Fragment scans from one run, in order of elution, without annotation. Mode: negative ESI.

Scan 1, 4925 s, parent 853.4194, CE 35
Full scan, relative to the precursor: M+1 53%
273.207 157
382.123 127
541.214 176
563.432 217
605.747 120
679.033 202
679.664 207
689.134 142
705.105 493
713.975 175
717.504 914
719.508 177
731.411 129
735.463 587
737.377 140
745.400 105
752.982 138
761.420 314
773.070 181
775.275 401
781.462 149
791.614 339
793.476 597
808.882 181
809.577 120
823.425 758
833.334 319
835.331 999

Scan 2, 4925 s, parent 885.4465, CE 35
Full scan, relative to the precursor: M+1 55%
323.391 152
351.305 135
367.399 135
394.319 95
408.252 276
434.197 95
506.754 78
651.499 78
662.526 103
666.446 151
742.240 129
782.402 160
801.061 609
804.498 103
819.844 145
821.730 878
839.750 177
840.511 217
842.375 999
850.411 152
864.491 169
866.873 377
868.345 712
877.228 291

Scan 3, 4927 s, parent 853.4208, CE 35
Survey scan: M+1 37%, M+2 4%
351.383 83
611.106 52
613.326 72
679.243 223
717.125 85
719.499 95
725.025 87
731.298 127
735.378 637
737.288 40
747.174 86
749.486 110
751.306 44
761.544 51
763.376 283
771.244 48
773.430 172
775.490 143
779.357 119
791.375 643
793.666 59
804.917 44
807.331 47
809.446 174
819.589 88
821.762 46
823.427 357
835.408 999

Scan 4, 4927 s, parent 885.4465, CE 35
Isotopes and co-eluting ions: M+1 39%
252.946 335
321.391 469
337.300 202
457.903 297
470.232 763
543.535 316
556.387 298
581.848 259
595.264 221
626.197 240
680.882 296
693.908 999
781.969 822
840.504 396

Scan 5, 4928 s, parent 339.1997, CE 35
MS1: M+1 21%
169.933 84
182.963 999
183.923 106
196.981 71
197.970 31
225.098 60
239.090 30
253.161 28
275.244 66
279.228 47
293.198 20
295.284 113
320.225 35
321.351 304
323.261 25

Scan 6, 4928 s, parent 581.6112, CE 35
169.139 118
218.871 115
281.057 294
319.034 100
331.199 281
332.057 126
353.434 156
381.182 537
399.217 130
425.418 174
431.232 89
437.361 151
472.015 104
481.251 181
493.223 502
504.483 999
509.311 115
514.938 122
519.120 178
521.658 651
523.679 160
535.326 222
537.531 457
539.317 89
548.529 104
563.612 889
564.566 99
573.166 98

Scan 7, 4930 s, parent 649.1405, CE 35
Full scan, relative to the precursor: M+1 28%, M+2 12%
318.272 23
395.334 26
469.158 29
485.576 27
505.539 51
555.311 21
561.578 22
563.929 136
569.063 23
577.753 20
587.295 63
589.113 33
591.694 54
602.152 80
602.832 33
603.647 69
605.258 999
606.618 46
613.564 33
631.375 80

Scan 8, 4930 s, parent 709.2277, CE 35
279.304 999
447.312 136
471.184 579
515.127 348
665.348 23
691.266 152

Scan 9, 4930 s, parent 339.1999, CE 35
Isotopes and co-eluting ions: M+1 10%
170.045 71
183.025 999
184.069 66
197.045 97
198.158 27
211.121 24
225.130 51
239.129 31
279.337 24
295.318 118
320.312 26
321.259 275
323.364 33

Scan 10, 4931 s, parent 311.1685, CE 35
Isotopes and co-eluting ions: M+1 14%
169.995 84
182.977 999
184.069 97
197.144 65
198.176 27
211.063 22
212.104 35
225.093 42
247.241 49
251.131 20
253.292 45
255.307 22
265.134 27
266.778 52
268.178 33
283.274 54
291.086 21
293.267 349

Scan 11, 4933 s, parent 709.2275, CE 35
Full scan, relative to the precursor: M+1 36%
279.248 831
447.323 163
456.290 42
471.225 999
514.995 574
690.862 31
691.561 38

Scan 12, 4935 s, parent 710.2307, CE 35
279.247 999
429.186 20
447.191 161
471.158 515
472.168 204
477.266 25
514.369 59
515.084 447
516.054 88
691.541 84

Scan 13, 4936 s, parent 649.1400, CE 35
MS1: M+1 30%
329.179 22
552.574 24
553.609 20
564.558 34
565.255 44
587.689 63
588.400 20
589.534 35
590.851 21
591.566 24
605.121 999
605.949 28
613.341 34
621.420 27
628.990 40
630.779 44
631.420 61

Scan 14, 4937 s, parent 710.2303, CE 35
279.247 999
447.296 132
448.436 23
471.250 713
472.185 168
515.020 706
516.011 80
663.530 21
691.247 28
692.402 21

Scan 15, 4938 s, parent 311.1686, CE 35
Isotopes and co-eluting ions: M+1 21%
170.093 39
182.977 999
183.982 95
197.059 37
198.087 44
211.250 28
212.135 28
239.197 67
247.284 58
249.239 115
251.189 27
253.276 27
255.202 20
265.325 21
266.334 22
267.328 125
269.284 57
283.174 46
293.216 479

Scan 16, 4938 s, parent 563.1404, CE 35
269.163 999
311.081 41
431.214 265
443.168 49

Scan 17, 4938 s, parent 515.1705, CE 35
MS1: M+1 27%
193.128 668
197.209 31
275.336 92
277.235 240
278.329 311
283.330 132
307.240 51
335.371 61
347.162 53
368.453 30
372.295 59
385.260 31
419.508 41
427.313 50
429.467 34
433.370 30
454.535 94
455.406 178
456.223 176
469.382 84
471.170 999
471.779 45
475.137 38
479.246 41
483.187 173
492.595 36
496.444 113
497.350 322

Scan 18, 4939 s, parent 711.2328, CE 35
279.265 999
280.330 833
281.317 104
343.248 26
447.252 108
448.316 167
449.327 27
471.257 224
472.221 514
473.311 381
515.374 74
516.094 214
517.084 499
537.646 25
643.054 29
652.572 25
665.079 27
675.956 34
692.484 68
693.534 70

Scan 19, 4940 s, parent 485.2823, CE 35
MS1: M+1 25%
280.177 465
281.095 48
386.117 41
413.311 68
414.219 24
421.359 483
422.461 112
427.287 63
428.272 210
429.322 374
430.339 64
455.269 59
467.409 37
469.295 999
470.305 602
471.430 87
485.282 30

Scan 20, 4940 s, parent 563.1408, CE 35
269.145 999
311.127 35
431.233 193
443.144 34
545.297 23

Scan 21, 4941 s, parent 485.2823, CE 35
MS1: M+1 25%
280.140 177
281.230 341
282.249 190
373.197 40
387.224 46
388.279 33
401.128 24
407.220 20
415.419 72
422.393 151
423.455 483
424.497 46
427.460 29
428.502 72
429.280 231
430.260 439
431.327 280
432.355 36
443.180 86
456.214 28
457.316 70
467.113 22
468.512 60
469.386 101
470.315 428
471.367 999
472.426 434
473.212 48

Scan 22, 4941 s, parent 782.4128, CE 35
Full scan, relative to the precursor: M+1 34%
225.222 25
236.242 423
249.282 270
253.156 44
280.162 50
312.665 27
354.224 30
404.354 28
454.760 34
472.120 36
506.239 30
516.232 58
550.194 25
603.969 35
607.145 26
668.317 23
670.333 47
695.531 35
705.446 35
736.299 52
738.255 188
746.058 33
748.493 999
751.650 48
763.292 24
764.165 62

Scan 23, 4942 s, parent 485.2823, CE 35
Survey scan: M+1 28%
280.124 452
281.217 57
372.226 35
386.290 42
413.290 55
421.383 401
422.451 123
427.405 90
428.287 229
429.266 328
430.357 65
455.382 69
467.427 29
469.323 999
470.311 657
471.351 104

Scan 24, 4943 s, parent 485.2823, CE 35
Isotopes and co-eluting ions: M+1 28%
280.154 339
281.172 185
386.359 26
387.216 27
413.201 24
414.321 45
421.468 171
422.417 404
423.504 52
428.322 144
429.237 292
430.318 236
456.305 48
467.333 21
468.559 43
469.311 334
470.346 999
471.381 399
472.455 34

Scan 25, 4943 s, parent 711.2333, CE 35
250.255 29
279.272 999
280.297 754
281.298 124
307.119 37
447.259 101
448.352 122
455.198 24
471.204 311
472.301 530
473.279 284
477.181 44
515.483 154
516.203 345
516.952 383
517.622 22
526.200 23
593.495 37
613.364 38
651.110 45
665.060 83
674.336 27
679.248 26
692.402 78
693.604 51

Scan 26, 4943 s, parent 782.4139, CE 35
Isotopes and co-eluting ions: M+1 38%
236.236 514
249.234 254
280.196 36
353.353 21
378.660 26
442.365 26
471.956 25
490.347 28
498.023 30
516.322 231
599.583 21
695.357 75
703.816 70
714.848 34
723.379 42
738.307 66
748.475 999
763.451 136
764.522 41

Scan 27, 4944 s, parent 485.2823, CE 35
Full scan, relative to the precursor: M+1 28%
213.219 30
280.252 242
281.231 333
282.218 150
387.262 35
388.219 56
414.407 27
415.421 44
421.394 68
422.411 210
423.472 544
424.452 64
428.283 61
429.334 202
430.327 410
431.372 297
432.391 42
441.157 35
443.289 116
456.430 27
457.354 85
459.481 33
468.292 29
469.343 128
470.331 356
471.314 999
472.286 504
472.985 33

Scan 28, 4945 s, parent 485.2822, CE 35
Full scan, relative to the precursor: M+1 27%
280.212 546
281.230 154
372.302 23
386.352 30
387.365 20
413.313 70
414.342 34
421.403 424
422.417 271
423.380 20
427.332 72
428.304 280
429.317 456
430.304 192
455.310 52
456.334 46
467.354 27
469.298 927
470.315 999
471.328 277

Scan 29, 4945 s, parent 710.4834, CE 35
279.259 999
280.265 230
447.347 153
448.330 40
471.227 307
472.214 741
515.045 217
516.023 481
691.685 25
692.571 24

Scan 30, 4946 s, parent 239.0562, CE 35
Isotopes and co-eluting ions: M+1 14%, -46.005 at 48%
84.967 40
103.040 45
111.104 26
116.944 118
119.044 76
135.041 52
136.824 69
139.056 20
148.986 466
151.159 67
153.073 42
164.989 37
166.958 30
179.205 115
181.189 34
195.180 999
210.990 734
221.251 635
223.006 372
223.948 34
237.224 28

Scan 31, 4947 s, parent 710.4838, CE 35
279.324 999
280.317 161
447.321 104
448.224 42
471.260 255
472.207 608
515.016 213
516.153 542

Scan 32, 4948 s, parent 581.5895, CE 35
169.127 52
253.246 48
279.302 58
281.074 106
319.227 70
327.163 82
330.993 193
359.061 56
381.023 91
381.795 102
409.335 53
422.507 82
431.072 139
433.362 88
437.112 86
496.870 61
507.404 66
519.538 216
521.456 190
523.181 91
525.220 51
535.281 121
537.454 314
538.311 146
539.392 62
545.345 144
547.537 150
563.390 999

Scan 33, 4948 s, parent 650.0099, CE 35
255.306 107
284.967 154
295.348 96
340.229 84
391.195 163
405.134 116
433.063 117
447.296 113
464.297 112
465.409 204
581.855 96
587.804 232
589.547 320
590.338 312
591.491 109
603.647 449
605.181 749
606.494 999
607.591 114
613.411 121
618.520 223
620.531 131
629.919 280
631.206 200
631.824 375
633.426 232
635.246 129
640.341 88

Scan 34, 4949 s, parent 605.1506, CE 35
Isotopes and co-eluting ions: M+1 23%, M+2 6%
269.080 730
270.042 723
311.184 58
444.228 91
456.103 65
473.134 139
474.179 329
494.547 31
545.152 65
546.298 474
556.365 23
561.555 54
563.084 78
564.183 999
564.906 37
570.897 52
587.361 42
588.216 35

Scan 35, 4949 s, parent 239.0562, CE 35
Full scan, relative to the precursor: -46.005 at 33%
111.118 39
116.976 106
118.990 62
134.147 24
135.009 126
149.081 619
151.055 81
159.115 52
164.981 33
168.906 23
175.068 47
177.183 54
178.906 103
183.089 26
191.167 55
192.808 265
194.100 39
195.147 999
197.089 29
211.084 735
221.197 378
223.102 295
224.251 87

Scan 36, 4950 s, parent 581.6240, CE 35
168.958 71
218.990 50
269.047 167
281.005 380
319.073 124
331.028 404
377.245 53
380.964 286
391.277 43
396.935 82
423.219 76
465.732 108
483.582 60
485.565 59
494.176 43
497.458 47
504.678 52
505.562 114
509.535 46
515.204 60
519.531 118
521.550 213
523.272 156
535.090 99
535.845 56
537.223 630
543.140 66
563.516 999

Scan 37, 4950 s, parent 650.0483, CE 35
295.235 86
322.153 88
393.101 77
469.538 62
473.043 69
481.237 90
489.487 110
525.329 107
529.577 105
551.771 72
552.537 62
576.266 67
588.214 133
588.998 285
591.622 263
595.140 125
600.452 93
603.895 300
605.423 597
606.340 999
607.027 100
607.837 72
615.159 249
618.327 117
620.555 62
628.152 179
631.720 628
632.599 283

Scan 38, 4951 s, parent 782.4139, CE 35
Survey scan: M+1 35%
235.183 62
236.235 436
237.258 142
249.185 309
250.218 317
251.154 56
270.320 115
312.013 53
382.189 69
471.934 58
473.086 83
505.204 114
506.477 212
507.149 103
516.392 53
517.348 95
576.536 59
631.225 75
637.737 83
674.422 68
695.520 83
711.227 102
717.632 116
737.406 64
738.362 52
744.130 96
749.458 999
765.240 539

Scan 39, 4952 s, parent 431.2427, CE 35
144.996 999
163.046 44
168.881 75
195.068 48
269.179 533
270.137 29
281.052 111
285.232 81
311.264 109
341.318 36
343.220 30
353.323 20
369.311 56
371.191 119
373.425 42
385.173 47
387.070 64
389.118 41
395.860 23
397.336 29
399.330 20
412.709 76
413.450 323
414.075 36
415.036 82
417.406 24

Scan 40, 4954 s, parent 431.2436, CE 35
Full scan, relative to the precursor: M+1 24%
145.054 999
162.893 59
168.985 37
267.977 49
269.112 385
270.260 31
285.336 66
339.408 28
385.188 28
387.219 84
389.271 21
412.486 36
413.277 117

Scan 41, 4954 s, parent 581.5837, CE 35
220.076 58
280.889 172
313.199 40
327.377 40
331.054 256
380.987 470
415.154 37
430.989 100
433.447 37
449.087 102
477.564 50
479.698 55
481.141 153
489.750 40
491.184 56
493.302 96
497.198 71
509.454 45
513.106 147
519.574 80
521.364 253
522.245 61
523.447 129
524.340 68
537.374 332
539.508 61
545.488 149
563.530 999

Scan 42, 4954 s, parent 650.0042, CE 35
295.154 206
316.695 113
357.068 171
387.288 108
418.143 122
445.228 365
471.485 118
480.374 122
487.476 137
519.518 148
553.322 130
555.289 189
563.355 185
565.328 183
575.284 199
578.676 220
588.957 454
591.456 246
603.381 113
605.314 971
606.203 986
607.439 212
611.422 113
613.461 199
615.504 156
622.728 216
627.250 746
631.380 999

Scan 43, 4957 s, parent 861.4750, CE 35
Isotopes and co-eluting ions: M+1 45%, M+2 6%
260.146 306
277.188 33
303.220 122
321.206 999
347.182 21
539.259 41
583.408 47
601.520 29
815.217 24
816.515 23
843.425 738

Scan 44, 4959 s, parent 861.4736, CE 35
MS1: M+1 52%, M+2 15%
260.281 365
303.155 178
321.210 999
539.497 41
565.470 27
583.352 69
685.116 24
815.372 48
843.446 660

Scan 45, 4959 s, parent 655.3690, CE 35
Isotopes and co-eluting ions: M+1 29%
187.112 34
249.284 96
253.071 21
405.245 253
423.349 999
516.128 20
611.294 21
637.201 73

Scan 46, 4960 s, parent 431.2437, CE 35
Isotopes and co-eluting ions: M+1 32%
144.985 999
146.047 177
162.955 29
286.251 20
414.319 22
417.164 25

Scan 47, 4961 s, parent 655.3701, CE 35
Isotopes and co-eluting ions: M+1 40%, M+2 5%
187.132 57
249.214 87
405.255 234
423.244 999
637.535 47

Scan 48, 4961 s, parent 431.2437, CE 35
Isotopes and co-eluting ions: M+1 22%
144.974 999
145.980 225
163.045 23
285.177 51
286.317 34
413.306 23

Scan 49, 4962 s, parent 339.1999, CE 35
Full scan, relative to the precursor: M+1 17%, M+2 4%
170.066 77
182.976 999
184.077 92
197.088 79
198.190 29
225.145 39
239.117 44
240.144 25
279.186 24
295.303 63
321.275 149
323.343 25

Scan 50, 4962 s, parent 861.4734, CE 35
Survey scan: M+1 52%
254.091 29
260.161 420
277.332 42
299.191 28
303.114 86
304.235 89
321.230 786
322.259 537
323.146 24
346.084 44
363.217 32
455.085 50
540.408 88
566.228 31
576.015 38
583.110 34
584.523 111
601.447 20
655.651 39
735.201 43
818.496 23
843.112 54
844.366 999
845.057 22

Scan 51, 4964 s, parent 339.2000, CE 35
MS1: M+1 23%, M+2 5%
169.948 66
182.994 999
184.039 92
197.018 70
198.055 39
211.020 30
225.062 29
239.119 49
253.212 25
275.250 54
295.226 67
321.306 156
323.244 27

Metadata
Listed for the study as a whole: Petroselinum crispum, blank sample
Acquired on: LTQ-FT (Thermo Fisher Scientific)
This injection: organism: Petroselinum crispum; cultivar: Paramount; treatment: greenhouse grown; tissue: shoot
Study: LC-MS analysis of parsley
